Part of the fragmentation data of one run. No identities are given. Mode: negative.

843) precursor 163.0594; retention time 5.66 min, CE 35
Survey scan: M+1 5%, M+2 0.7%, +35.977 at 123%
57.033 -> 3, 59.012 -> 10, 71.012 -> 35, 73.028 -> 7, 83.012 -> 12, 85.028 -> 18
89.023 -> 6, 96.965 -> 2, 97.028 -> 3, 101.023 -> 100, 102.026 -> 3, 113.023 -> 35
131.033 -> 8, 163.059 -> 52

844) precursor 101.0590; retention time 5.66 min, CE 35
56.994 -> 100, 57.033 -> 3, 60.991 -> 52, 73.028 -> 4, 99.041 -> 3, 101.059 -> 91

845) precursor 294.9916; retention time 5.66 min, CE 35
54.068 -> 4, 83.012 -> 18, 111.007 -> 100, 120.975 -> 47, 129.017 -> 18, 138.986 -> 70
144.995 -> 18, 155.014 -> 93, 188.985 -> 43, 189.001 -> 11, 232.991 -> 40

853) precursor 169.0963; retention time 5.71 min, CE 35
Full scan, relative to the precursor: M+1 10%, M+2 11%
71.012 -> 5, 72.007 -> 3, 94.022 -> 3, 125.095 -> 12, 152.053 -> 6, 169.096 -> 100

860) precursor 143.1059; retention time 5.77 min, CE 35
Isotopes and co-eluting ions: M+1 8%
59.013 -> 2, 71.012 -> 3, 76.989 -> 2, 78.998 -> 4, 82.028 -> 10, 83.048 -> 2
84.007 -> 2, 87.055 -> 6, 99.043 -> 7, 99.924 -> 3, 101.940 -> 2, 114.018 -> 2
115.050 -> 6, 126.018 -> 6, 143.106 -> 100

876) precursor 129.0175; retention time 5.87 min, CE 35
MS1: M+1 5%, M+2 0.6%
59.012 -> 3, 70.028 -> 6, 72.991 -> 3, 86.023 -> 3, 87.043 -> 5, 88.039 -> 100
102.018 -> 2, 114.018 -> 11

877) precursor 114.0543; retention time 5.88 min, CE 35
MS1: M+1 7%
66.033 -> 2, 71.012 -> 1, 86.023 -> 1, 114.054 -> 100

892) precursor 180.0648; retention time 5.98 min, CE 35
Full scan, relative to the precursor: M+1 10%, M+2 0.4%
72.007 -> 32, 74.023 -> 3, 93.033 -> 24, 106.041 -> 3, 107.048 -> 3, 119.048 -> 67
120.052 -> 2, 162.054 -> 2, 163.038 -> 100, 164.042 -> 3, 180.065 -> 93

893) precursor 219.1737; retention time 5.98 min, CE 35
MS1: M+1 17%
135.028 -> 1, 219.174 -> 100

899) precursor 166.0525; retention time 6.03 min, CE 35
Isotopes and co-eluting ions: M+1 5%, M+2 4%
68.994 -> 5, 79.956 -> 36, 80.963 -> 3, 124.005 -> 2, 166.052 -> 100

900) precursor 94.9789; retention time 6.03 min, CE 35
76.968 -> 100, 94.979 -> 69

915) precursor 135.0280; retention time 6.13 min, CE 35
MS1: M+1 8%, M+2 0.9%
59.012 -> 4, 71.012 -> 3, 72.991 -> 15, 75.007 -> 100, 76.011 -> 3, 89.023 -> 4
117.017 -> 10, 135.028 -> 73

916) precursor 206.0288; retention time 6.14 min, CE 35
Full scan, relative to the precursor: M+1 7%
60.991 -> 3, 74.023 -> 2, 88.002 -> 100, 88.024 -> 2, 166.053 -> 16

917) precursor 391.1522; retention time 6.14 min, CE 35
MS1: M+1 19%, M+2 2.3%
72.007 -> 3, 93.033 -> 3, 119.049 -> 3, 163.038 -> 11, 166.052 -> 23, 180.065 -> 100
196.063 -> 6, 199.036 -> 4, 202.047 -> 3

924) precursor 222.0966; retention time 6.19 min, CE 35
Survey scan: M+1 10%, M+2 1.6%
57.033 -> 9, 59.012 -> 11, 59.984 -> 12, 60.991 -> 100, 71.012 -> 12, 73.028 -> 37
83.012 -> 5, 87.007 -> 6, 101.023 -> 30, 130.049 -> 11

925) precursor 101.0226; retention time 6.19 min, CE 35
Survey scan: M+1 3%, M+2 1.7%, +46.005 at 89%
56.994 -> 100, 57.033 -> 5, 60.991 -> 64, 71.012 -> 4, 73.028 -> 5, 99.041 -> 6
101.022 -> 4

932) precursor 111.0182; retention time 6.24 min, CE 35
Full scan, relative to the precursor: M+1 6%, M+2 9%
55.018 -> 7, 71.012 -> 5, 83.012 -> 100, 111.018 -> 95

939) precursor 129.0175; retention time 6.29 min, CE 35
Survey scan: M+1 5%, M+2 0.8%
55.017 -> 4, 57.033 -> 47, 58.992 -> 27, 67.017 -> 100, 68.994 -> 30, 71.012 -> 4
83.012 -> 7, 85.028 -> 31, 99.007 -> 2, 129.017 -> 16

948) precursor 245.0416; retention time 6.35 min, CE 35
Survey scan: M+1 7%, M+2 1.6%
78.957 -> 35, 96.968 -> 3, 152.994 -> 100, 171.005 -> 51, 245.042 -> 47

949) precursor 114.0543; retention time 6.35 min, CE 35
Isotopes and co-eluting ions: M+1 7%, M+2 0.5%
57.038 -> 1, 59.012 -> 1, 66.033 -> 1, 68.994 -> 1, 71.012 -> 10, 71.049 -> 1
86.023 -> 1, 112.039 -> 1, 114.054 -> 100

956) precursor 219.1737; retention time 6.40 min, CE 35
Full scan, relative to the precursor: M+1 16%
60.992 -> 2, 99.043 -> 1, 219.174 -> 100

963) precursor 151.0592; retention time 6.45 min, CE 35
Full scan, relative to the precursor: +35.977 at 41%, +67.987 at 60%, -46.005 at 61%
71.012 -> 46, 78.957 -> 100, 93.048 -> 39, 94.924 -> 77, 98.099 -> 33, 122.036 -> 41

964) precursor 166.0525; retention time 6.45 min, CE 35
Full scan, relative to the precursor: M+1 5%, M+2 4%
68.994 -> 6, 79.956 -> 37, 80.963 -> 3, 96.018 -> 2, 124.013 -> 12, 166.052 -> 100

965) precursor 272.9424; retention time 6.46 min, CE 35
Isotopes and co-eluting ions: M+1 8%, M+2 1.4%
78.917 -> 2, 80.915 -> 100

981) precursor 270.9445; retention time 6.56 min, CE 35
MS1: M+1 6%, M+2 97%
78.917 -> 100

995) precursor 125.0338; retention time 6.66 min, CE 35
52.798 -> 18, 65.490 -> 21, 69.282 -> 19, 79.068 -> 18, 81.044 -> 100, 82.480 -> 21
87.898 -> 23, 105.251 -> 22, 114.380 -> 26

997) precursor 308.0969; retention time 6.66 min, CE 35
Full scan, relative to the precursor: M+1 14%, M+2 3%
86.985 -> 2, 87.007 -> 100, 98.059 -> 17, 100.039 -> 2, 126.054 -> 2, 170.044 -> 12

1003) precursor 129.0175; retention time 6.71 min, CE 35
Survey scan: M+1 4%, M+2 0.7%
55.017 -> 3, 57.033 -> 41, 58.992 -> 28, 67.017 -> 100, 68.994 -> 25, 71.012 -> 5
72.992 -> 2, 74.023 -> 4, 83.012 -> 9, 85.028 -> 38, 111.007 -> 3, 129.017 -> 16

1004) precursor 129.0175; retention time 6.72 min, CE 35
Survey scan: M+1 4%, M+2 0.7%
58.028 -> 14, 61.948 -> 12, 74.023 -> 100, 85.028 -> 18, 87.043 -> 62, 87.055 -> 70
104.867 -> 16, 112.038 -> 17

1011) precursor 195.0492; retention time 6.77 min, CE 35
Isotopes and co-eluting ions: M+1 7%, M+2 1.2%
57.033 -> 2, 59.012 -> 13, 71.012 -> 9, 72.991 -> 7, 75.007 -> 100, 85.028 -> 6
87.007 -> 11, 89.023 -> 18, 99.007 -> 5, 101.023 -> 3, 111.007 -> 3, 129.017 -> 23
141.017 -> 4, 159.028 -> 4, 160.840 -> 16, 177.039 -> 30, 195.049 -> 79

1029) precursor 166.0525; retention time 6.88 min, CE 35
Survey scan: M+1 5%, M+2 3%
68.994 -> 8, 79.956 -> 36, 80.963 -> 3, 166.052 -> 100

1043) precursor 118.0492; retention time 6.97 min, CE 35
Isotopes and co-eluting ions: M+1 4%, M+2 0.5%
72.007 -> 98, 74.023 -> 100, 118.049 -> 40

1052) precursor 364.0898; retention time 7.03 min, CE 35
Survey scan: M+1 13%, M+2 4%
79.956 -> 4, 124.006 -> 100

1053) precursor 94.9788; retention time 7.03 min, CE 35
76.968 -> 100, 94.979 -> 69

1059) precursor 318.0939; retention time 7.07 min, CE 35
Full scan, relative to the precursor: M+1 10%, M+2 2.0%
60.991 -> 23, 78.957 -> 49, 96.968 -> 9, 122.983 -> 5, 124.005 -> 2, 124.999 -> 38
126.001 -> 6, 152.994 -> 26, 167.009 -> 4, 171.004 -> 100, 181.025 -> 6, 182.057 -> 11
197.020 -> 27, 226.047 -> 10, 256.093 -> 4

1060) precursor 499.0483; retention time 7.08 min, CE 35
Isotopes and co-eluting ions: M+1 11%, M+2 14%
124.005 -> 100

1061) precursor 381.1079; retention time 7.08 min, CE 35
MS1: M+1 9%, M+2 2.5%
79.956 -> 4, 124.005 -> 100

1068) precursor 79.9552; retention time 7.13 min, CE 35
79.935 -> 1, 79.956 -> 100

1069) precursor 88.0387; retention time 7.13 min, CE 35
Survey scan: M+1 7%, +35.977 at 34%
71.012 -> 1, 88.039 -> 100

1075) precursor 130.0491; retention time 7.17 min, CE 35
88.039 -> 100, 88.060 -> 2, 128.033 -> 5, 130.049 -> 14

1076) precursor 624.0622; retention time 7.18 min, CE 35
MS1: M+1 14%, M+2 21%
124.005 -> 100, 249.020 -> 11

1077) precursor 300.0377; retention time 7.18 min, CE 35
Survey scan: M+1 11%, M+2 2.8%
71.012 -> 3, 79.956 -> 4, 87.007 -> 3, 115.002 -> 16, 124.006 -> 100, 175.023 -> 24

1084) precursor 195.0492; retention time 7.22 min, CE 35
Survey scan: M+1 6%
57.033 -> 2, 59.012 -> 9, 71.012 -> 9, 72.991 -> 6, 75.007 -> 100, 85.028 -> 6
87.007 -> 12, 89.023 -> 14, 99.007 -> 8, 111.007 -> 3, 129.017 -> 27, 141.017 -> 4
159.028 -> 6, 177.039 -> 24, 195.049 -> 74

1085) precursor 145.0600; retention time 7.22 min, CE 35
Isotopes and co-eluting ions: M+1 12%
58.028 -> 4, 71.012 -> 5, 72.007 -> 5, 74.023 -> 9, 82.028 -> 6, 84.044 -> 23
86.023 -> 3, 97.039 -> 4, 98.023 -> 6, 101.070 -> 14, 107.023 -> 6, 109.039 -> 21
125.034 -> 18, 127.049 -> 88, 128.033 -> 40, 128.053 -> 7, 129.037 -> 3, 145.060 -> 100

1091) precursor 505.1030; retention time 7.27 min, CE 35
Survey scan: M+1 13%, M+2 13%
124.006 -> 100

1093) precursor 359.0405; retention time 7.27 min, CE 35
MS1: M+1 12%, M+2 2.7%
61.009 -> 3, 83.012 -> 14, 85.028 -> 4, 95.012 -> 20, 101.040 -> 2, 111.007 -> 7
113.023 -> 5, 115.002 -> 7, 139.002 -> 21, 139.018 -> 6, 157.012 -> 7, 175.023 -> 16
200.024 -> 2, 201.019 -> 100, 219.031 -> 4, 359.042 -> 3

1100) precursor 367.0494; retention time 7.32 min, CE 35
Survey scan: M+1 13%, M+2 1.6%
57.033 -> 7, 59.012 -> 6, 71.012 -> 21, 72.991 -> 3, 83.012 -> 4, 85.028 -> 6
87.007 -> 54, 89.023 -> 5, 101.023 -> 13, 111.007 -> 4, 115.002 -> 71, 129.017 -> 16
147.028 -> 5, 175.023 -> 100, 191.018 -> 3

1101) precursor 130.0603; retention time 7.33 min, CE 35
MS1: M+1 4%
88.039 -> 100, 88.060 -> 2, 89.042 -> 2

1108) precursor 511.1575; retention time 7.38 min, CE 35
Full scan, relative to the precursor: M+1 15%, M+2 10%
124.005 -> 100

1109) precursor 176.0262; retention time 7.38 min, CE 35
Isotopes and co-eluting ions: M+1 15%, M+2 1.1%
59.012 -> 17, 60.016 -> 9, 71.012 -> 30, 72.015 -> 26, 72.991 -> 3, 73.016 -> 2
73.028 -> 2, 86.031 -> 3, 87.007 -> 42, 88.010 -> 39, 89.011 -> 4, 113.990 -> 3
115.002 -> 60, 115.972 -> 2, 116.005 -> 100, 117.006 -> 13, 176.026 -> 33

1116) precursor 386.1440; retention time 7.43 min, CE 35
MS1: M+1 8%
79.955 -> 3, 87.007 -> 3, 124.005 -> 100, 175.023 -> 2

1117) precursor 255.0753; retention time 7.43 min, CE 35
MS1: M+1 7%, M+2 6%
79.956 -> 13, 124.005 -> 100

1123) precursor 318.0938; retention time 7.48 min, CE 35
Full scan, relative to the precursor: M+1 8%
60.991 -> 21, 78.957 -> 47, 96.968 -> 9, 122.983 -> 4, 124.005 -> 3, 124.999 -> 36
126.001 -> 6, 152.994 -> 26, 167.010 -> 4, 171.005 -> 100, 181.025 -> 5, 182.057 -> 11
197.020 -> 27, 226.047 -> 11, 256.095 -> 3

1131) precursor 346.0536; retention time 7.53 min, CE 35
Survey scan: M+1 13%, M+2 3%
78.957 -> 100, 96.968 -> 34, 134.045 -> 15, 138.978 -> 2, 150.978 -> 5, 192.989 -> 2
211.000 -> 2, 346.054 -> 3

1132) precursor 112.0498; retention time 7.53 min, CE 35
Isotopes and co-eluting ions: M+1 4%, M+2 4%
68.994 -> 2, 85.028 -> 2, 95.023 -> 1, 96.019 -> 3, 97.027 -> 2, 112.050 -> 100

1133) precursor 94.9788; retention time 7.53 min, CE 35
76.968 -> 100, 94.979 -> 78

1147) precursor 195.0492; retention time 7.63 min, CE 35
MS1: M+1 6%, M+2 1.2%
57.033 -> 2, 59.012 -> 10, 71.012 -> 10, 72.991 -> 6, 75.007 -> 100, 85.028 -> 7
87.007 -> 16, 89.023 -> 8, 99.007 -> 22, 101.022 -> 3, 111.007 -> 6, 129.017 -> 48
159.028 -> 20, 177.039 -> 4, 195.049 -> 69

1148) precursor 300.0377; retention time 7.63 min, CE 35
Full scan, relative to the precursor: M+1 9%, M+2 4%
71.012 -> 4, 79.956 -> 4, 87.007 -> 3, 115.002 -> 17, 124.005 -> 100, 175.023 -> 24

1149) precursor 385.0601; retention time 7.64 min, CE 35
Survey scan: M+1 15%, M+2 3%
57.033 -> 23, 59.012 -> 3, 71.012 -> 9, 72.991 -> 3, 75.007 -> 8, 83.012 -> 7
85.028 -> 14, 87.007 -> 100, 89.023 -> 5, 101.023 -> 13, 111.007 -> 14, 115.002 -> 11
119.033 -> 3, 129.017 -> 59, 147.028 -> 47, 165.038 -> 4, 175.023 -> 20, 191.018 -> 27

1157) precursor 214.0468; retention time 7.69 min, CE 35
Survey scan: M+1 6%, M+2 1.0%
78.957 -> 61, 140.010 -> 100, 152.994 -> 23, 171.005 -> 2, 214.047 -> 36

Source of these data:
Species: Mus musculus
Instrument: Thermo Q Exactive Orbitrap
Preparation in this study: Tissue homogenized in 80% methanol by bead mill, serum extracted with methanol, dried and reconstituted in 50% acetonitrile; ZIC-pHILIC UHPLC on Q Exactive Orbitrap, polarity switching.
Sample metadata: treatment: 13C-glucose infusion of dam for 3 hours; time: embryonic day 18; genotype: wild type dam; material: fetal brain; health: normal pregnancy (euglycemic)
Project: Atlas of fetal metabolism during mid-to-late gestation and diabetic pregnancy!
